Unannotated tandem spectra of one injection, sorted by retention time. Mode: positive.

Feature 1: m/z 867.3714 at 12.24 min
437.1916:70 453.1672:100 479.9882:3 709.1918:3 840.6697:3

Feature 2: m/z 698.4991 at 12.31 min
73.0468:9 85.0692:4 149.0445:25 152.8494:4 167.0551:17 170.8499:4 199.2086:4 221.0842:45 225.0426:35 239.0945:44 281.0498:11 284.2945:100 295.1035:28 299.0616:26 313.1149:6 369.1224:20 689.3321:5

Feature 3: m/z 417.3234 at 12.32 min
119.0854:100 120.0887:64 121.0920:16

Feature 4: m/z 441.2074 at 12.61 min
99.0435:54 119.0849:100 133.0650:4 352.1134:10

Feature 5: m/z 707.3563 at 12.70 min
112.6645:5 143.2501:5 181.5702:17 181.5887:10 200.9945:5 437.1928:100 543.1188:6

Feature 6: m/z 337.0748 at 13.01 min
97.0027:36 101.0593:100 197.2514:34 287.1179:41

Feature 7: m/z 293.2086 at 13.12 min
57.0699:4 59.0492:4 81.0699:4 95.0856:3 101.0594:20 109.1013:4 123.0238:100 123.1164:3 149.0225:6 197.0598:10 233.1546:3 293.2114:4

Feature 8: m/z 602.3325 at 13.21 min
111.0437:5 119.0852:100 120.0886:35 143.8801:4

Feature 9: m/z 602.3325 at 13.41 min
119.0850:100 120.0884:33 123.0560:3 133.0642:4 300.1526:4

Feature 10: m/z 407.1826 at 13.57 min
114.9599:6 133.0642:12 138.0194:6 184.8521:7 295.0332:9 407.1816:100

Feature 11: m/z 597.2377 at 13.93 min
83.0490:4 149.0468:3 157.0634:4 239.0472:7 335.8819:3 337.0234:3 353.0182:21 393.0865:4 409.0834:4 429.0517:7 485.1126:38 541.1744:100 597.2365:25

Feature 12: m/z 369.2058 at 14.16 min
119.0853:100 167.0551:35 299.0607:10

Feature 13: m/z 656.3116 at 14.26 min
393.0887:3 509.1479:23 565.2106:100 583.2164:7 621.2733:70 639.2830:4

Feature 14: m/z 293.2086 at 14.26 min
101.0594:12 123.0237:100 149.0226:7 197.0594:9 293.2086:3

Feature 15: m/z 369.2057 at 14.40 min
73.0468:8 119.0852:86 120.0886:57 132.0519:4 149.0446:100 150.0451:48 167.0551:68 168.0556:36 281.0508:11 282.0519:22 299.0617:12 300.0620:42 328.0826:12

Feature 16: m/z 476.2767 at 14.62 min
73.0468:17 91.0571:9 149.0445:76 167.0552:46 207.0334:4 209.0115:4 221.0840:100 225.0424:89 227.0219:15 239.0946:90 281.0510:29 285.0096:5 295.1028:58 299.0613:65 313.1133:11 335.2575:10 355.0685:6 369.1216:41

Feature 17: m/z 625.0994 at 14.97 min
87.0437:100 104.1066:4 149.0443:4 167.0547:3 221.0838:11 222.0843:6 225.0425:10 226.0428:4 239.0941:12 240.0946:6 295.1024:5 296.1037:6 299.0620:5 300.0619:3 370.1226:4 547.0551:13

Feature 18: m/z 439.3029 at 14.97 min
66.0753:2 89.0588:3 119.0855:3 211.9407:3 303.1476:3 339.3098:3 439.3017:100

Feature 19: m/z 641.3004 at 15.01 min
167.0097:9 213.0310:9 225.0303:24 243.0414:40 281.0940:30 299.1041:92 323.0072:15 329.2109:7 355.1656:32 379.0702:87 435.1335:25 455.1004:15 473.1137:9 511.1653:37 529.1741:85 567.2264:10 585.2372:100 641.2989:39

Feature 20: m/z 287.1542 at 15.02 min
81.0696:3 95.0855:3 109.1000:4 180.0806:51 181.0848:100 182.0915:56 196.0940:4 233.0890:4

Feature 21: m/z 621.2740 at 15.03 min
83.0488:4 239.0457:4 253.0985:3 369.1823:4 377.0544:17 433.1170:13 453.0857:4 509.1479:27 565.2102:100 621.2728:95

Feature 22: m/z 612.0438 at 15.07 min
104.1064:13 119.8437:6 122.0966:6 159.7993:6 355.0713:16 356.0697:8 357.0685:15 385.1660:6 385.9288:7 612.0441:100

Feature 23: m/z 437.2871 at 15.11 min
89.0597:15 103.0386:18 180.8836:7 190.9138:6 247.2055:9 285.0047:7 317.2166:8 321.2384:9 437.2876:100

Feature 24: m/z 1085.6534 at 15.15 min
86.0975:11 104.1082:100 146.9835:12 337.2753:3 483.2556:71 507.2555:72 542.3304:26 566.3300:20

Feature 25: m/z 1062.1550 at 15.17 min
86.0967:10 104.1081:100 146.9825:10 483.2554:97 484.2584:26 538.2490:5 542.3309:41 543.3302:13 566.4182:4 844.6600:6

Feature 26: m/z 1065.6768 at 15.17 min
86.0974:8 104.1079:100 105.1112:11 146.9828:11 184.0752:51 185.0781:9 215.7861:5 483.2549:62 484.2539:10 485.2621:14 486.2536:8 520.3481:7 521.3503:11 522.3568:6 542.3295:23 544.3417:13 545.3478:15 546.3513:6

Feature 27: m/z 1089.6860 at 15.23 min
86.0973:10 104.1080:86 125.0008:4 146.9829:5 184.0753:100 483.2560:7 502.3362:12 520.3472:36 542.3250:3 552.3538:9 570.3621:32

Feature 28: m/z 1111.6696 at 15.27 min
86.0970:8 104.1079:100 146.9831:13 257.7357:5 305.1962:5 349.4106:4 402.7598:6 441.8499:6 483.2547:57 533.2709:70 542.3307:22 592.3425:18 797.4484:5 1050.0509:6

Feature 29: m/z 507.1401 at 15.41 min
86.0963:4 104.1068:67 123.0238:49 124.0271:14 184.0730:100 412.1054:4 490.3277:5

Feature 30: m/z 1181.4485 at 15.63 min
115.0517:25 122.0795:23 136.1683:27 146.9813:41 177.0051:31 450.9839:36 459.2471:100 478.1006:42 492.2556:38 518.3220:92 781.8357:51

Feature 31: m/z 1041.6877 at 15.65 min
86.0962:4 104.1066:21 184.0730:100 496.3423:8 528.3466:5 546.3578:22

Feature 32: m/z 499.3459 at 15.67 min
86.0962:4 89.0594:4 184.0731:100 185.0764:57 186.0776:73 187.0807:17

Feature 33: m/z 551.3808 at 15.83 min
86.0960:19 87.0994:5 104.1065:3 146.9812:100 147.9847:8 164.9917:4 239.0945:8 241.0920:5 346.3331:10 347.3364:35 369.3182:4 492.3076:8 493.3112:55

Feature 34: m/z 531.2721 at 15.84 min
119.0854:100 133.0646:14 184.0733:41 185.0766:17 186.0777:12

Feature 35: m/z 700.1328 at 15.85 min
153.0912:6 167.0544:4 184.0729:8 187.8120:4 221.0845:12 222.0849:5 225.0428:14 226.0432:5 226.1803:6 239.0946:13 240.0961:4 299.0622:5 700.1324:100

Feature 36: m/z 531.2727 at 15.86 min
119.0853:100 120.0886:35 133.0645:14 134.0678:5 184.0731:30 185.0764:16 186.0776:19 187.0805:4

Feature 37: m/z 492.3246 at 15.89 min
251.0468:3 307.1093:14 308.1125:18 363.1720:43 364.1755:100 419.2344:8 420.2381:40 476.3005:10

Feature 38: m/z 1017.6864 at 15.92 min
86.0964:4 104.1069:22 184.0731:100 478.3279:5 496.3386:19 522.3540:7

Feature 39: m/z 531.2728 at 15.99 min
73.0467:7 119.0853:100 120.0885:35 121.0921:6 133.0644:16 134.0678:8 147.9121:4 149.0446:14 221.0841:29 225.0426:22 239.0947:29 281.0497:6 299.0607:11

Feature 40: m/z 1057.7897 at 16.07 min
86.0976:6 104.1085:72 184.0477:3 184.0761:100 511.3975:19 529.4080:75

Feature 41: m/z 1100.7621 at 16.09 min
86.0975:7 104.1082:81 184.0755:100 255.7366:8 255.9951:6 492.3122:12 511.3921:9 513.2698:8 529.4072:29 554.2710:7 554.3708:8 572.3771:36 733.3136:7

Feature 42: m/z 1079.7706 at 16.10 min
86.0973:12 104.1081:100 105.1115:18 146.9835:11 346.3385:4 347.3415:4 492.3151:55 493.3181:69 494.3211:39 551.3897:19 552.3929:26 553.3957:16

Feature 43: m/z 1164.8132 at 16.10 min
86.0961:3 104.1066:12 184.0731:100 529.4022:12 636.4276:12

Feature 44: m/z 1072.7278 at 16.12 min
86.0975:10 104.1083:100 105.1117:13 146.9837:12 184.0756:7 485.2718:24 486.2755:28 487.2782:18 492.3159:24 493.3191:34 494.3208:15 544.3458:7 545.3501:11 546.3547:8 551.3906:10 552.3940:12 553.3945:8

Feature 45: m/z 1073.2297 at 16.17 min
86.0973:13 104.1081:100 105.1211:6 146.9832:7 192.1039:5 485.2711:30 486.2690:12 492.3152:39 493.3167:12 544.3422:10 545.3540:7 551.3864:13 552.3868:8 587.3146:6 621.6550:6 741.7658:6

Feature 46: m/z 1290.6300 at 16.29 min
337.0233:5 393.0865:4 525.1813:22 581.1343:4 581.2440:100 637.3060:91

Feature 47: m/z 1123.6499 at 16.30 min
197.9613:6 315.3393:8 346.3333:100 426.3025:8 469.3392:12 487.3518:11

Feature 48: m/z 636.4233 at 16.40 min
147.1166:4 184.0731:100 185.0763:18 239.0469:3 337.0239:19 393.0868:23 469.1180:10 525.1807:51 581.2437:95

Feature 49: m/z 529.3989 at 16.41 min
86.0964:5 104.1070:76 184.0733:100 511.3878:7 529.3986:20

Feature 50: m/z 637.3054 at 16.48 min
184.0725:34 185.0757:10 186.0773:6 239.0456:3 270.3143:10 337.0230:14 338.0266:8 393.0853:16 394.0891:13 469.1170:3 470.1225:7 525.1801:18 526.1836:45 581.2411:13 582.2457:100

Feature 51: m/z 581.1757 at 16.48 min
123.0238:4 197.0591:24 198.0626:12 270.3152:100 411.1024:9 412.1057:21 526.1848:3

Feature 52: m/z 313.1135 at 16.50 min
73.0465:3 91.0539:100 99.0436:3 149.0229:44 223.0632:4 225.0425:13

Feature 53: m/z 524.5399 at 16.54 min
86.0966:4 104.1071:44 105.1105:12 184.0733:80 185.0766:19 186.0779:13 270.3156:100 506.3506:4

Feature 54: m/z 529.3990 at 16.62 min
86.0964:4 104.1070:74 184.0733:100 511.3880:7 529.3988:19

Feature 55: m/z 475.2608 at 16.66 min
132.9043:4 149.0203:3 159.0633:4 197.1508:9 198.1552:7 251.0444:15 262.1510:3 289.0595:33 307.0699:28 307.1070:43 338.2171:4 345.0774:3 345.1216:77 363.1312:67 363.1704:56 401.1833:56 419.1938:100 475.2597:9

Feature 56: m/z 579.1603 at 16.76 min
195.0432:17 411.1019:100 411.1632:6 433.2903:4 579.1604:36

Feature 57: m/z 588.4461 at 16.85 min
88.0754:18 88.1118:100 89.1151:18

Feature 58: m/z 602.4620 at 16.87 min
85.1010:3 102.1275:100 103.1310:30 104.1068:3

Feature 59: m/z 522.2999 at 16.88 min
86.0962:5 104.1068:69 159.0650:3 161.0696:3 184.0731:100 286.2744:21 504.3457:5

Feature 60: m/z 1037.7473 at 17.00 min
184.1557:3 211.1627:3 353.2276:9 363.7191:2 391.9568:2 418.2679:3 495.7736:2 496.5786:2 707.5054:31 721.4833:18 1037.7433:100

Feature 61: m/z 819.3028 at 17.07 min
149.1305:4 168.1375:11 170.1548:4 177.8677:4 182.1169:11 184.0731:4 196.1324:16 200.1263:8 201.0892:4 214.1430:15 280.2632:100 281.2454:8 306.2423:31 324.2527:38 353.7916:3 379.8535:4 404.4409:4 678.3899:4

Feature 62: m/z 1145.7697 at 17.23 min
86.0963:4 104.1067:18 124.9999:3 184.0730:100 506.3596:6 524.3738:22 622.4101:17

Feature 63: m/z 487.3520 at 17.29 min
95.0854:4 146.9814:100 174.1485:4 176.9917:4 341.3047:54 346.3329:23 443.2541:6

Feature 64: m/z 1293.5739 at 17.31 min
98.1239:50 102.0225:56 180.9748:97 233.1593:100

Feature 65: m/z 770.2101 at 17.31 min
81.0697:6 83.0850:4 95.0852:6 97.1011:8 109.1008:5 184.0722:10 287.2702:3 316.3198:4 356.1944:4 490.0462:6 770.2098:100

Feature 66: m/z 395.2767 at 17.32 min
57.0698:4 69.0699:5 73.0287:3 81.0698:5 83.0853:9 95.0852:6 109.1007:4 113.0170:4 123.1165:7 135.1170:5 165.0475:9 175.0076:4 281.0826:4 283.1431:4 314.7969:4 339.2099:13 349.7119:4 395.2781:100

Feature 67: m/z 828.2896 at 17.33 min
163.0424:3 174.0176:3 184.0724:17 326.7164:3 331.2947:3 523.1517:4 828.2867:100

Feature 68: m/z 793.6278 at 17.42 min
81.0182:32 94.0261:9 108.0415:4 122.0572:4 136.0730:5 150.0887:8 164.1040:8 178.1198:8 192.1356:7 206.1510:11 220.1670:4 221.1745:77 222.1823:4 248.1620:8 250.1774:100 266.1725:35 362.3028:14 406.2932:12

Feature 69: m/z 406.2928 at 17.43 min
248.1618:48 266.1725:100 360.3237:17 406.2922:11

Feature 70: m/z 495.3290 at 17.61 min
104.1071:5 133.9989:3 169.0453:3 176.1690:2 184.0723:13 193.1185:4 237.1701:2 261.8040:2 265.1405:6 283.2636:5 284.2657:11 323.1823:7 409.0073:2 495.3278:100

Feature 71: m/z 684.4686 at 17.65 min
123.1161:12 145.0487:5 221.0838:4 283.2627:13 340.3205:100 341.0183:6 353.2646:4 354.2692:6 355.0701:6 359.0276:14 366.3363:3 429.0874:7 501.3552:3 684.4694:16

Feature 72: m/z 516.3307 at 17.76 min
102.1273:7 137.0204:21 143.0133:3 153.0153:27 157.0266:8 173.0215:7 185.0215:11 203.0320:100 221.0425:7

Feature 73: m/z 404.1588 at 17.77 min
149.0447:3 223.0632:100 225.0424:28 227.0216:5 281.0507:41 297.0819:11 299.0609:75

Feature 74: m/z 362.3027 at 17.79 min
57.0697:5 67.0541:6 69.0698:4 80.9476:5 81.0696:7 83.0854:7 87.0438:4 93.0692:4 95.0853:8 102.0908:6 109.1007:7 121.1009:10 135.1162:8 256.1739:4 270.2823:5 362.3021:100

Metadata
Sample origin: Homo sapiens
Instrument: Orbitrap Eclipse
Material: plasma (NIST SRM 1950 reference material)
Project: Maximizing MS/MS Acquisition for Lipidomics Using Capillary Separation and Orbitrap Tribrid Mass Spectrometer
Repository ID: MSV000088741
